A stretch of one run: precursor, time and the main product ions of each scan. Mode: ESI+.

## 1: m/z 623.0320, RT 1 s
287.9512 15
351.9615 17
413.9757 16
415.9746 26
455.9893 14
475.9932 18
477.9874 22
540.0092 66
558.0157 20
623.0311 100

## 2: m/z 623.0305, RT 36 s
262.2301 17
393.9727 23
414.9620 21
455.9861 28
477.9879 38
478.9929 14
540.0035 100
558.0150 16
559.0209 25
623.0305 63

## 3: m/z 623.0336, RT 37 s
331.9586 18
351.9539 20
415.9715 31
416.9581 17
455.9832 39
475.9924 26
477.9865 42
540.0061 94
558.0161 17
623.0285 100

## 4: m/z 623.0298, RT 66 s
331.9530 24
353.9571 22
413.9750 21
455.9814 30
475.9979 25
477.9868 82
540.0022 99
541.0035 24
558.0189 32
623.0341 100

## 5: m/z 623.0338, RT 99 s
291.9416 19
373.9688 18
393.9728 23
413.9742 20
455.9899 18
475.9923 28
477.9895 44
540.0085 75
558.0148 41
623.0341 100

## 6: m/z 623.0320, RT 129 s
289.9421 24
351.9598 32
393.9755 39
413.9771 20
415.9778 32
475.9977 34
477.9864 48
540.0046 100
558.0143 82
623.0292 71

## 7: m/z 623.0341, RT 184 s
106.0470 27
127.0110 26
187.0232 26
415.9734 50
477.9876 77
540.0070 69
558.0112 55
582.2827 28
602.0226 27
623.0354 100

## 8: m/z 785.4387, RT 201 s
162.0588 18
202.0421 20
231.1493 16
262.1060 19
326.1978 18
359.1558 100
409.2916 18
427.2953 20
613.3523 17
785.4349 17

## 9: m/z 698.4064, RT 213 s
185.1669 24
197.0828 16
213.0875 26
213.1587 38
227.1021 14
284.1225 21
284.1975 14
373.1747 100
374.1701 44
562.8055 16

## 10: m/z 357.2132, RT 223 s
153.0032 17
169.0709 11
216.1215 15
257.0945 15
261.0224 100
262.0229 37
263.0254 13
271.0756 12
273.0910 18
355.0659 32

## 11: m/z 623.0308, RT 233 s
86.0970 21
229.1559 24
248.9791 22
287.9499 18
332.9771 17
349.9596 19
476.0005 20
477.9858 38
540.0036 100
623.0313 68

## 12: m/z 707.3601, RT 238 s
143.1186 60
166.0870 59
171.1147 100
259.0920 92
277.1174 39
300.1555 33
301.1549 29
413.2391 35
542.2849 48
707.3638 72

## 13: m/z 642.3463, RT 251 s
193.8395 18
203.1014 23
235.0946 16
245.1264 19
297.1668 16
300.1537 100
313.0227 16
436.7397 17
550.4244 16
556.1006 21

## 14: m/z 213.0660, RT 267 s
103.0568 19
113.0359 18
134.0598 22
156.0745 17
157.0752 29
158.0609 39
184.0736 36
185.0696 100
186.0570 66
213.0684 21

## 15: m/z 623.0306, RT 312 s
156.9524 18
331.9516 17
333.9501 23
415.9781 42
455.9882 19
477.9847 84
540.0042 89
541.0123 21
557.9165 20
623.0333 100

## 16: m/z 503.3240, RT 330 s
142.9404 11
156.9126 11
184.0745 15
196.9378 11
207.0712 12
244.1683 69
245.1696 27
260.1630 100
261.1676 21
409.1772 11

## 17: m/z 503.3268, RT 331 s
104.8731 12
159.0663 22
189.0128 12
244.1698 94
245.1727 29
246.1790 13
260.1639 100
261.1649 17
262.1705 15
460.8337 12

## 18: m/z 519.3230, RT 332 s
105.0727 13
149.0964 15
159.0649 21
236.0099 12
255.8604 11
260.1646 100
261.1048 14
261.1691 11
266.1559 13
343.0818 11

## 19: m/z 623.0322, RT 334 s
248.9789 25
393.9707 28
455.9814 41
475.9900 47
477.9890 70
540.0068 57
540.0670 30
558.0194 42
621.4233 98
623.0345 100

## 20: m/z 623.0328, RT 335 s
287.9431 10
353.9587 10
354.9430 11
413.9792 16
455.9904 16
475.9963 21
540.0064 40
541.0079 13
621.4203 100
623.0338 46

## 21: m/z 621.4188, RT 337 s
242.9405 20
329.9551 28
353.9588 22
393.9744 35
409.1599 56
410.1660 21
477.9910 24
540.0114 55
558.0169 27
621.4187 100

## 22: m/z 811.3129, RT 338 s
185.0197 3
234.9760 3
283.1164 3
405.2143 3
409.1634 12
423.2574 3
425.1375 100
426.1408 23
427.1367 13
428.1370 4

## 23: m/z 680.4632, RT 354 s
309.1275 24
319.1614 21
371.0757 24
454.9719 21
477.9911 25
482.8142 17
509.3725 23
569.2037 23
677.3172 23
680.4625 100

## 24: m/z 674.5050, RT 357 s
115.9634 11
117.0900 10
202.1041 11
322.1161 10
341.2072 47
342.2128 25
357.2086 20
359.2179 100
360.2172 16
411.2063 10

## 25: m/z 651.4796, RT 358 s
115.9741 4
271.7796 4
333.3578 3
335.2201 11
336.2224 8
337.2340 100
338.2393 31
339.2405 9
341.2066 4
463.2223 4

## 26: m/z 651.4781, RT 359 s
131.0060 12
166.9794 10
183.0267 12
188.0739 10
276.8330 10
335.2266 10
337.2345 100
438.8567 12
461.0427 12
475.0188 10

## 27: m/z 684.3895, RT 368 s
158.8308 4
260.9829 3
268.1706 10
269.1657 4
270.1853 100
271.1886 20
272.1898 4
437.1944 11
438.1898 3
608.0956 3

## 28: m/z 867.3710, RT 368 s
364.4508 4
413.9317 4
437.1934 7
438.2037 6
453.1691 100
453.5418 5
454.1679 23
455.1696 10
625.0502 5
759.0352 5

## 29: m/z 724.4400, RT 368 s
103.0712 8
250.9495 9
289.1857 9
308.1639 9
312.2414 10
437.1946 100
438.1993 18
439.1980 15
442.0110 9
561.8253 9

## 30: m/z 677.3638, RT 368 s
259.0725 12
260.1652 31
261.1651 15
262.1661 11
437.1431 12
437.1931 100
438.1946 52
453.1552 11
494.2777 10
558.0435 12

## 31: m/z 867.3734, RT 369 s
141.0689 12
256.9999 12
437.1941 18
439.1941 11
451.8102 11
453.1664 100
453.2370 17
454.1725 45
454.2387 11
455.1701 16

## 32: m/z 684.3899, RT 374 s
151.0081 8
168.0809 10
264.8543 10
270.1863 100
271.1904 14
272.1992 78
273.2091 8
413.2610 15
437.1938 8
520.7284 9

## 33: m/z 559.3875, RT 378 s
194.0111 9
223.1026 10
270.1860 23
272.2007 100
273.2072 25
288.1664 12
288.1965 67
289.1972 14
408.0638 11
485.0591 10

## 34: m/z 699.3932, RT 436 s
184.0734 35
211.1302 14
315.1056 23
407.2762 31
408.2783 12
503.2446 15
504.2549 4
553.3271 15
554.3423 6
699.3922 100

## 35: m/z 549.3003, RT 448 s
104.9917 15
136.0570 9
179.0682 8
241.9931 8
247.7883 7
277.1383 7
319.2254 9
335.0365 8
379.1707 100
380.1722 21

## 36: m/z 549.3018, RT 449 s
104.1049 14
104.9911 20
205.0792 14
215.1006 13
233.1073 27
234.1125 13
245.1916 16
379.1694 100
380.1766 15
405.2416 14

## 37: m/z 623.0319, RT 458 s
310.9270 25
319.2250 34
320.2331 34
331.9629 32
477.9909 38
523.3504 45
540.0056 66
558.0186 33
619.4581 37
623.0296 100

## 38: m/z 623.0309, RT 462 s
155.0110 24
397.8094 26
475.9918 24
523.3576 31
525.3571 23
540.0049 67
540.9999 34
558.0211 26
619.4465 39
623.0293 100

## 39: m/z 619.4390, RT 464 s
126.0796 23
261.0440 26
269.1057 24
321.2396 24
331.7267 22
477.9912 56
523.3465 30
540.0038 100
558.0120 32
619.4379 72

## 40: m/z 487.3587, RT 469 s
158.0601 11
191.0281 13
197.1080 14
203.1143 10
252.2675 9
339.2268 10
343.2321 9
382.2679 11
458.3197 11
487.3609 100

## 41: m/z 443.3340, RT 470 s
121.0660 8
210.2182 7
246.2389 8
253.1777 7
286.1076 8
340.3206 15
341.3317 13
399.2421 7
407.2134 9
443.3353 100

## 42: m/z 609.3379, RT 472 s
121.1029 16
177.1314 12
231.0671 13
239.0917 12
264.2651 14
309.1901 14
345.2461 13
423.3669 15
522.8383 17
609.3408 100

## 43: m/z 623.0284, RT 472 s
307.9505 26
321.2372 31
352.9377 26
413.9754 28
475.9957 36
477.9875 43
526.3669 38
540.0069 57
558.0120 64
623.0297 100

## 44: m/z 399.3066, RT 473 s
123.0841 18
136.9277 12
157.1116 13
184.0795 13
210.2207 12
275.0892 13
285.2973 16
331.2194 14
338.3810 15
399.3035 100

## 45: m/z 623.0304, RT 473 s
123.9966 25
205.0620 24
233.1082 30
248.9234 25
475.9968 24
477.9896 28
540.0052 47
541.0435 32
558.0093 33
623.0306 100

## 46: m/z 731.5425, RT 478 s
184.0719 32
185.0794 3
377.2662 100
378.2701 22
379.2730 4
381.2585 3
436.3089 4
589.5242 2
728.4294 4
729.4303 4

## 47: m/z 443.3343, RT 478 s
102.0929 9
134.9303 11
136.9280 10
146.1068 10
164.0182 11
164.9896 10
186.0079 9
202.1155 9
330.2404 10
443.3346 100

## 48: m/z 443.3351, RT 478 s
133.1033 11
153.1458 11
172.0419 11
172.9923 13
173.0420 10
197.0106 11
200.9559 11
288.1931 11
378.3067 12
443.3348 100

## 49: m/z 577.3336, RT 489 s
120.0642 12
233.1108 15
323.1876 11
379.1699 100
380.1737 25
380.2421 12
407.2002 39
408.2136 12
575.4030 12
577.3290 17

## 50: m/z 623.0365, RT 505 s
95.0879 29
184.0693 31
264.2699 34
353.2629 24
477.9887 30
540.0099 85
541.0019 26
558.0146 30
620.4077 24
623.0322 100

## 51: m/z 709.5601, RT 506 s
184.0736 21
279.1104 5
353.2670 100
354.2697 16
377.3174 8
378.2981 5
378.3265 7
379.2830 87
379.3329 6
380.2846 22

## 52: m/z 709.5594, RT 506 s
184.0719 4
185.0759 3
351.2437 4
353.2663 100
354.2695 19
355.2764 3
356.3223 3
379.2832 81
380.2838 32
381.2891 3

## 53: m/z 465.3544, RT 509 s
102.0905 12
137.1348 11
157.0767 13
248.2482 11
353.2309 14
354.2310 10
368.3699 12
369.3581 10
429.2730 12
465.3521 100

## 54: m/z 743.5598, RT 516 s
164.0110 36
184.0739 100
339.2906 18
379.2901 32
602.5223 47
603.5403 44
604.5416 32
605.5394 16
740.5244 18
743.5562 23

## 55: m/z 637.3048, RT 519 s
184.0420 16
195.1064 14
337.0211 18
357.1482 14
393.0812 28
408.3129 14
525.1815 31
581.2432 100
582.2466 27
637.3032 18

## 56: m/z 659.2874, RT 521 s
212.1594 8
266.1138 8
327.2667 8
365.2024 8
496.2771 12
502.4783 9
583.2478 14
639.3079 13
640.3527 8
659.2864 100

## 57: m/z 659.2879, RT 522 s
149.0916 18
264.2764 18
287.1877 16
301.1413 21
302.1574 16
527.7274 14
607.4004 16
637.3101 15
657.1844 16
659.2850 100

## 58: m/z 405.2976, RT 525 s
149.1378 55
182.0884 63
184.0787 100
197.1081 54
199.1114 50
199.1450 69
245.1453 54
253.1999 58
269.1775 51
324.9874 55

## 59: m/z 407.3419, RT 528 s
94.0257 8
120.0817 7
131.0128 8
182.0836 9
182.1189 7
184.0743 19
199.0103 7
230.9285 7
264.2743 8
407.3414 100

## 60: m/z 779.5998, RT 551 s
146.9845 6
182.9729 3
184.0728 23
381.2982 16
382.2969 5
421.2921 100
422.2952 18
423.2983 4
577.5239 3
598.5085 3

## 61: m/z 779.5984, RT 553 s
146.9831 12
184.0729 56
186.0862 5
381.2980 33
382.2977 5
421.2918 100
422.2951 29
423.2950 7
598.4942 5
663.4258 5

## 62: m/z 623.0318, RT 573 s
82.0687 24
250.0808 22
264.2645 100
265.2710 27
282.2754 50
393.9669 28
477.9875 56
540.0032 62
541.0016 35
619.3600 24

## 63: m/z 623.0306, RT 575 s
264.2669 99
265.2712 37
287.9596 34
336.2273 34
374.0032 36
455.9861 35
476.9921 42
540.0043 77
558.0094 40
623.0323 100

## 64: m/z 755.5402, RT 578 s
146.9827 7
175.1372 7
184.0745 100
186.1223 8
233.1741 6
244.1664 8
255.1579 6
353.2646 7
423.3183 14
755.5319 8

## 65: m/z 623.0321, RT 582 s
211.0856 54
253.2757 24
264.2705 63
265.2722 25
282.2795 41
475.9870 20
540.0096 100
558.0165 23
604.6044 24
623.0325 79

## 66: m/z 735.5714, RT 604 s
117.0899 4
125.0045 6
164.8797 4
184.0738 100
184.1099 4
185.0763 14
186.0771 10
278.2207 4
575.4995 4
590.5292 7

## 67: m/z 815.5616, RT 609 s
117.0925 34
175.1311 45
184.0724 100
186.1251 46
208.0037 32
215.1430 67
302.7064 24
617.6021 38
634.6121 38
796.6671 46

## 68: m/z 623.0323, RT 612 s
252.2706 18
264.2695 100
265.2704 23
282.2785 37
351.9583 16
475.9874 21
540.0059 50
605.5992 18
620.3780 17
623.0314 65

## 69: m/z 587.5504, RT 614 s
85.0763 12
132.9609 12
133.1008 11
376.3909 11
394.9996 12
425.4317 12
585.4337 13
585.5925 11
586.0447 11
587.5488 100

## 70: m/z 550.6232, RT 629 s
117.0938 9
145.0102 10
161.1307 8
264.2644 22
265.3223 10
299.3012 10
313.2776 10
478.3332 8
533.5045 10
550.6243 100

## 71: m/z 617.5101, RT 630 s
83.0476 68
87.0474 69
208.0462 100
237.1805 69
255.2086 64
264.2682 72
455.9915 67
475.3648 65
573.3461 66
615.4620 91

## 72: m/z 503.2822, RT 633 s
109.1023 14
186.0567 15
295.2407 13
327.3061 16
401.2620 13
427.4386 15
457.2813 28
460.3601 12
478.3737 21
503.2837 100

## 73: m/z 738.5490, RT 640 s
158.1253 6
164.0101 14
184.0743 20
599.5018 10
603.5314 6
698.4826 6
734.5698 6
735.4537 5
736.4589 10
738.5497 100

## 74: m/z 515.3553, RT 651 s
121.1053 11
178.1279 14
283.2533 10
290.0990 11
327.1373 10
363.7954 11
408.7928 11
499.3197 10
512.4237 12
515.3532 100

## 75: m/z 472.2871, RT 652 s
59.0528 8
91.0218 9
103.0570 8
184.2118 8
190.0315 100
191.0360 20
210.0586 43
217.0953 8
218.0893 9
259.0497 8

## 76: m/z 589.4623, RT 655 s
90.9782 13
112.1169 14
117.0921 15
205.0478 13
310.3134 20
327.3398 14
425.3982 17
459.3282 18
496.3369 17
587.5455 100

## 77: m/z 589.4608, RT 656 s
103.0530 15
145.9937 13
181.0902 15
216.9226 14
255.1771 18
322.2121 12
421.2390 12
447.2947 17
526.4996 13
587.5485 100

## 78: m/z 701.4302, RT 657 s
184.0729 100
215.2016 12
260.1644 14
264.2697 32
496.6002 13
521.5204 17
641.6934 12
643.5455 17
698.4531 14
701.4326 47

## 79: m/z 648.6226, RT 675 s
82.0739 7
250.2719 7
262.2527 26
264.2672 100
265.2650 7
282.2752 28
283.2823 15
535.2920 8
591.3592 9
612.6286 7

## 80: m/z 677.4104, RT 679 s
223.0165 20
292.2969 28
299.2505 20
306.2823 17
391.2550 18
577.5175 19
609.0711 18
653.4393 21
675.4719 29
677.4047 100

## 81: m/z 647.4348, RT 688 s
99.0825 12
202.2401 16
252.2659 18
262.2525 20
264.2673 100
281.8204 12
282.2816 22
628.6744 12
633.9587 12
644.6176 12

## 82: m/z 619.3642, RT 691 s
262.2513 19
264.2690 100
283.2932 18
353.9321 19
389.0599 21
458.0597 21
561.2783 21
573.3599 20
616.5817 38
619.3654 71

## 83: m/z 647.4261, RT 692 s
95.0914 14
110.0949 16
263.2645 16
264.2699 100
264.3076 17
265.2756 24
282.2782 19
296.0575 14
311.3122 15
647.4205 56

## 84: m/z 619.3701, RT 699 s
147.1181 33
175.1300 30
222.9818 32
264.2691 62
280.3112 27
282.2802 31
340.3455 29
616.3953 30
617.6297 29
619.3696 100

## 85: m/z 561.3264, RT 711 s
134.0908 25
163.1458 21
165.0914 17
167.0485 24
190.1539 18
281.2924 16
299.1950 19
559.3824 100
559.5125 99
561.3238 97

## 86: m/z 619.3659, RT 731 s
123.0029 19
150.9324 17
212.9218 19
260.0527 18
264.2634 30
487.3377 19
494.5743 22
540.0131 33
617.4751 20
619.3672 100

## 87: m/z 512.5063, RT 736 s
136.0408 54
200.1645 51
254.2514 89
255.2480 65
256.2603 79
257.2678 52
282.2807 100
283.2637 63
318.8065 59
512.5088 64

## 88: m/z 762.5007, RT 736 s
98.9816 11
164.0031 11
184.0745 100
186.0744 11
188.2351 12
272.2061 13
365.6969 14
636.4131 11
760.4795 32
762.4943 44

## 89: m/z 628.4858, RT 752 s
161.9368 10
217.1038 7
229.0168 9
241.1430 8
331.3276 8
336.9780 8
499.7227 8
552.0941 8
560.4977 100
561.5063 44

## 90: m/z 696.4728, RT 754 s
87.0436 9
203.1278 12
287.2375 9
554.9982 11
560.4983 100
561.4970 64
562.5040 23
578.5646 10
639.4901 10
654.4187 12

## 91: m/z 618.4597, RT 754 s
80.9498 22
264.2632 22
310.3314 15
334.1171 17
489.2791 16
490.2865 15
560.5032 100
561.5069 80
562.5104 28
615.5721 18

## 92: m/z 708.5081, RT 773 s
495.2636 42
496.2676 22
551.3253 100
552.3285 33
553.3295 19
607.3881 82
608.3899 51
609.3983 14
663.4509 77
664.4525 35

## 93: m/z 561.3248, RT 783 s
105.0018 15
208.8923 17
396.9825 14
399.2371 15
515.3250 45
534.1832 14
550.9442 13
559.3825 47
559.5266 25
561.3276 100

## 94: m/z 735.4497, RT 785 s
164.0068 45
184.0712 100
186.0786 26
226.9460 20
551.4893 21
577.5211 34
599.4924 25
618.5096 37
697.6137 21
735.4561 41

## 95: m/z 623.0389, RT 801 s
265.9523 24
311.9506 29
393.9855 24
395.9925 22
455.9914 26
477.9937 34
526.1591 25
540.0056 51
558.0094 31
623.0380 100

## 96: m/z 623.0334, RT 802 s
199.0021 22
271.9209 25
368.9276 22
413.9928 28
415.9685 30
462.2565 23
477.9929 77
540.0065 62
558.0197 59
623.0326 100

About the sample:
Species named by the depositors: Homo sapiens
MS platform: maXis
Preparation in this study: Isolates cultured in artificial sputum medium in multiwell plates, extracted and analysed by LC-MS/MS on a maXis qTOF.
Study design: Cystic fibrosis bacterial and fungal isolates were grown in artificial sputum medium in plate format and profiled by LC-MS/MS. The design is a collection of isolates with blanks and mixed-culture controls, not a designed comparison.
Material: culture
Medium: artificial sputum medium
Project: CF Strains ASM Media
